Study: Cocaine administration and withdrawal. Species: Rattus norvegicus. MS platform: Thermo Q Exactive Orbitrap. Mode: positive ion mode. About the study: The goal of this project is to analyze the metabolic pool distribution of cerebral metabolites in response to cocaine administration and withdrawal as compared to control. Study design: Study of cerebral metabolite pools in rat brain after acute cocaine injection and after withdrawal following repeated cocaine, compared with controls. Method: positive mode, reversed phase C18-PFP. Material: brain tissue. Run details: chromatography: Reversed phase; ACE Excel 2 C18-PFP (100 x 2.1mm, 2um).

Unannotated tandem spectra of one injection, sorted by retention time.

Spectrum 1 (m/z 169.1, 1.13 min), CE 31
169.1	2
152.1	24
151.1	27
150.2	4
142.1	6
141.0	100
126.1	6
123.2	3
107.2	2

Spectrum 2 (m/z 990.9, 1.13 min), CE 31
972.9	58
931.2	100
926.3	22
908.2	40
887.9	58
830.7	16
810.7	11
809.9	36
693.2	37
653.2	37
648.7	15
585.0	17
516.0	8
353.4	16

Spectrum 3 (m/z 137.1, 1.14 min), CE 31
137.1	100
119.1	96
109.1	12
108.2	6
101.0	6
100.1	13
95.2	18
94.5	15
93.2	7
91.1	5
90.2	13
81.1	26
73.1	7
65.0	9

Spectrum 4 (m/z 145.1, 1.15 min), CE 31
127.0	48
103.1	5
99.1	3
86.1	7
85.1	100

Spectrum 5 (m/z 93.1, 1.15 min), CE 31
75.1	100
57.1	11

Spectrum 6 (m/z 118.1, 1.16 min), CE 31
72.1	100

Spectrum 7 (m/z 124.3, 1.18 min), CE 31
124.1	45
107.1	100
106.0	14
100.7	5
97.1	13
96.1	10
95.2	11
82.2	4
81.1	28
79.3	4
68.1	10
67.4	2
57.2	6

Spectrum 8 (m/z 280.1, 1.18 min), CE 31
262.2	100
221.3	3

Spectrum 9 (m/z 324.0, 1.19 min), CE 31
307.0	100

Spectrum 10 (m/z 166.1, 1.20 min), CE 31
166.2	7
150.2	4
149.0	100
148.2	16
147.0	4
138.1	6
137.1	3
133.0	3
124.1	11
123.1	7
120.1	10
119.1	2

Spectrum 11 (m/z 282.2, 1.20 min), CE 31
263.1	4
150.1	100

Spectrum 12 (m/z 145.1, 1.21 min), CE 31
127.1	43
103.2	4
99.1	2
86.2	6
85.1	100

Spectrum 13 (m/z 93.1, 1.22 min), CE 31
75.1	100
57.2	10

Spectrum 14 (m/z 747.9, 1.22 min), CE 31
688.1	36
626.0	96
585.4	19
528.1	47
505.0	60
456.6	18
382.1	20
371.5	100
344.2	22

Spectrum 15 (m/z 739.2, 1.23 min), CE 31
723.0	27
721.3	20
720.3	41
709.5	16
702.4	100
667.1	34
666.4	15
648.9	73
627.5	16
596.2	17
576.6	59
574.6	41
568.1	20
530.5	20

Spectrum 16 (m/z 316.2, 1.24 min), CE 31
298.1	13
280.2	3
154.1	85
137.1	100
119.1	3

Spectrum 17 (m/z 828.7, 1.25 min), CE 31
810.4	35
751.1	6
736.1	6
675.5	4
671.2	5
658.1	15
648.5	100
618.5	5
609.6	8
486.9	35
486.3	45
422.4	7
420.1	7
325.0	35

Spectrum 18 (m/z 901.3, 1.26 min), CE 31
885.3	38
819.3	100
811.0	78
809.7	49
779.1	57
721.4	75
645.7	23
566.4	98
510.2	79
486.2	34
462.2	26
450.7	81
325.2	14

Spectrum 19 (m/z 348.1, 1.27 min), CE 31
331.0	2
330.1	20
268.1	3
137.1	5
136.1	100
119.1	6

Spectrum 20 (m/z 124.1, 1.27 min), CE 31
107.1	100

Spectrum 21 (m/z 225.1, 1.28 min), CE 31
208.1	100

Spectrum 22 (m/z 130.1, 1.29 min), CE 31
102.2	2
84.1	100

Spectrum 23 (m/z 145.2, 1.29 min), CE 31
127.1	30
103.2	4
86.1	4
85.1	100

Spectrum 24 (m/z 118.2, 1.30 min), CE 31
100.1	5
72.1	100

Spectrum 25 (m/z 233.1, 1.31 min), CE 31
216.1	85
215.2	9
197.1	4
187.2	4
170.1	7
104.1	100
86.1	11

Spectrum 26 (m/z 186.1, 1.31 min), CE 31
169.0	100
140.2	17

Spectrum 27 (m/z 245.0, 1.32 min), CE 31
113.0	100

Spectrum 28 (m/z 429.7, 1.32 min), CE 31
421.7	8
413.2	10
412.2	21
411.3	14
370.1	12
353.2	26
342.2	15
341.1	100
329.9	7
314.7	7
293.9	26
186.2	43
169.3	10
162.0	25

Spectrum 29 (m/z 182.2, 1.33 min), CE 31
165.0	100
163.1	2
138.3	2
136.1	22

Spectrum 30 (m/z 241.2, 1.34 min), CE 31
241.2	6
222.1	7
213.3	4
197.2	11
196.1	100
168.2	3
144.1	14
129.2	2
128.1	26
126.2	2
98.2	4
84.1	17

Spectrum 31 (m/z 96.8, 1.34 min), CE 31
79.1	81
70.1	4
69.2	100
67.1	7
55.0	54

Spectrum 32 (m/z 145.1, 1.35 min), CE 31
127.1	41
103.1	5
86.1	6
85.1	100

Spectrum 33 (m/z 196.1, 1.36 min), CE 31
196.1	29
179.0	7
178.0	100
164.0	2

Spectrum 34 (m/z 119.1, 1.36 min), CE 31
101.1	100
100.1	21
73.2	6
72.1	70

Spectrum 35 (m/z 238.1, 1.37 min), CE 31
221.1	7
220.1	100
202.1	2
194.1	20
192.2	7
178.1	4

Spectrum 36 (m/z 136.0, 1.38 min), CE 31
119.1	100
117.1	3
108.2	6
107.1	33
93.2	9
90.2	2
89.1	16

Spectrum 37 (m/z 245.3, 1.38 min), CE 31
227.1	5
215.2	8
214.1	90
203.1	8
176.2	8
175.1	99
172.1	10
158.1	27
157.1	100
139.2	7
127.1	7
116.2	3
115.1	36
113.1	6

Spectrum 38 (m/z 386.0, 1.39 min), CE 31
250.1	100
232.1	2
134.0	5

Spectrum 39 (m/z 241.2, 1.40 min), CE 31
241.2	6
224.2	3
223.2	4
222.3	4
213.2	6
197.1	10
196.1	100
168.1	4
158.2	2
144.2	15
128.2	31
98.1	4
84.1	23

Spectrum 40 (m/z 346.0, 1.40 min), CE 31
152.1	100

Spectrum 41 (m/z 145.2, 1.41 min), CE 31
127.1	31
103.2	3
86.1	5
85.1	100

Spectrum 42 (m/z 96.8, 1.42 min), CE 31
79.2	100
69.0	100
68.2	12
66.6	23
55.2	62

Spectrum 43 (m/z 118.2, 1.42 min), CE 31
72.1	100

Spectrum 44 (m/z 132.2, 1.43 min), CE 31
86.2	100

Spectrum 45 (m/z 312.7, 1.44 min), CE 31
300.8	100
297.0	8
295.0	30
293.7	57
291.4	16
287.6	28
285.5	7
281.8	7
249.2	7
220.3	7
173.0	82
145.1	31
132.2	6
127.1	60

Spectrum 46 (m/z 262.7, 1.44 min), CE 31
245.2	64
244.0	100
235.1	14
234.0	17
231.1	76
230.3	28
217.2	13
206.2	17
205.2	27
187.1	43
173.0	31
162.2	15
132.2	16
131.2	38

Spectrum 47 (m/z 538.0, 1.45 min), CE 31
529.1	7
520.0	2
406.8	43
405.9	6
245.0	100

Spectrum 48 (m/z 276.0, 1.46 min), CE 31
258.1	100
145.1	27

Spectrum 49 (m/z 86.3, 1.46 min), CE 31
70.0	2
69.1	100

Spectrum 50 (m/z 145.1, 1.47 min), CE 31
127.1	41
103.1	5
86.2	6
85.1	100

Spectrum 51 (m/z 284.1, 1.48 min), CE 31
152.2	100

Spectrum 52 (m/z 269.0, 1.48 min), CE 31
137.1	100

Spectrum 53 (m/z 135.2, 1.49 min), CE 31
89.2	100

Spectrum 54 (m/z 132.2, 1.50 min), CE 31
86.1	100

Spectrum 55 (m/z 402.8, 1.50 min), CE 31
385.1	52
384.3	14
374.1	40
358.0	32
341.2	16
329.0	30
316.1	100
315.1	24
314.1	60
272.1	23
271.1	77
269.0	17
257.3	20
223.1	14

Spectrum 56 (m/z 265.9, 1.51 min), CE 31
251.0	39
248.1	24
247.1	32
237.1	14
233.9	53
220.0	17
219.1	36
192.1	21
191.2	100
190.1	25
180.2	33
176.1	24
132.0	14
131.1	12

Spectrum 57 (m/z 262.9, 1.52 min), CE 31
245.3	24
244.1	29
231.0	88
229.9	18
219.2	19
217.0	17
216.0	50
205.3	22
204.1	100
187.1	30
173.1	46
132.1	43
131.2	34
119.2	19

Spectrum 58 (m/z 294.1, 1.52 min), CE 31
276.1	100

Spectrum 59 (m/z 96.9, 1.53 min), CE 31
69.1	100
68.0	14

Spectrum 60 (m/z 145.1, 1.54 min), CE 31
127.1	44
103.2	4
99.2	2
86.1	6
85.1	100

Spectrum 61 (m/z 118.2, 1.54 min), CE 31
72.1	100

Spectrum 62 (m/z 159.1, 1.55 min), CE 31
141.0	23
117.1	12
100.1	65
99.1	100

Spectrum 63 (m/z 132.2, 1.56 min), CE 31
86.2	100

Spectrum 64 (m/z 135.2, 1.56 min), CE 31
89.2	100

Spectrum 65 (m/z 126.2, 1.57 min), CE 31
109.1	100

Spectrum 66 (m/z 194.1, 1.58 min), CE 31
152.1	100

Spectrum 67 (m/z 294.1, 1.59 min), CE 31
276.1	100

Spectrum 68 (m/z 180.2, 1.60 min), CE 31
180.1	67
165.1	11
164.1	5
163.1	67
162.2	67
160.9	7
152.1	12
138.1	35
137.1	100
135.1	38
134.2	42
133.2	36
110.1	17
86.2	9

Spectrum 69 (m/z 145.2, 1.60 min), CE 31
127.2	42
103.2	5
99.1	2
86.1	7
85.1	100

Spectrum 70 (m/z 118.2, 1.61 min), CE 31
72.1	100

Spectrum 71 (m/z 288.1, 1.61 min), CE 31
270.1	100

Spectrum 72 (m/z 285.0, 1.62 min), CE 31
153.2	100

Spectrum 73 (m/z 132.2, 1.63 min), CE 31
86.1	100

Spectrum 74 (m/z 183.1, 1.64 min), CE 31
183.0	3
165.0	3
156.1	6
155.1	100
152.2	2
135.1	4
134.2	3
126.1	6

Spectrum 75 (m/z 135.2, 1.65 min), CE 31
107.1	3
89.1	100

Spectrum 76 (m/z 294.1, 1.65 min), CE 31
276.1	100
275.0	24
251.1	7
247.0	4
210.2	21
205.0	4
188.0	5
183.2	4
164.1	4
125.2	2

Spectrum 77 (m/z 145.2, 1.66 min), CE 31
127.2	28
103.2	3
86.1	4
85.1	100

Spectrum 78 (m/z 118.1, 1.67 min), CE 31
72.1	100

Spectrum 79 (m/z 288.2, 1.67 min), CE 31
270.2	100

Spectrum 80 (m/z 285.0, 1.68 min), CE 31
153.0	100

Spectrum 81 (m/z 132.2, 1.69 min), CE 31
86.3	100

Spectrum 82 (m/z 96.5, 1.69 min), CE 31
87.7	3
79.2	63
69.2	100
68.2	21
67.1	2
55.2	22

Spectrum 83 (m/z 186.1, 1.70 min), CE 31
170.1	36
169.0	100
168.1	50
167.1	91
157.1	20
154.1	12
151.2	17
149.2	9
143.1	15
140.1	20
139.1	24
126.1	9
123.2	25
110.1	63

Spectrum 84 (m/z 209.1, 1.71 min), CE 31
192.2	100

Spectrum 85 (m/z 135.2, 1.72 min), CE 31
118.1	10
107.1	3
89.2	100

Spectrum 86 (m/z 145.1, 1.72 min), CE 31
127.1	44
103.1	5
99.1	3
86.1	7
85.1	100

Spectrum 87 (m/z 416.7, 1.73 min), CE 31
399.4	12
398.4	5
397.7	4
389.2	3
387.3	4
385.3	3
372.1	3
343.3	5
332.4	6
327.3	3
286.4	3
249.1	4
209.0	100
192.1	19

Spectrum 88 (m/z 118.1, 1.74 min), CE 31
72.1	100

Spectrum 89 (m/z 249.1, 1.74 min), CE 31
231.0	100
207.0	25
203.0	10
189.1	3
161.0	22
144.1	31
120.1	20

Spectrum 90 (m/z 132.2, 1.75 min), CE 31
86.1	100

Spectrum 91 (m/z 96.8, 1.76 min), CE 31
97.1	14
82.3	3
80.1	2
79.1	54
69.2	100
67.1	4
55.1	24
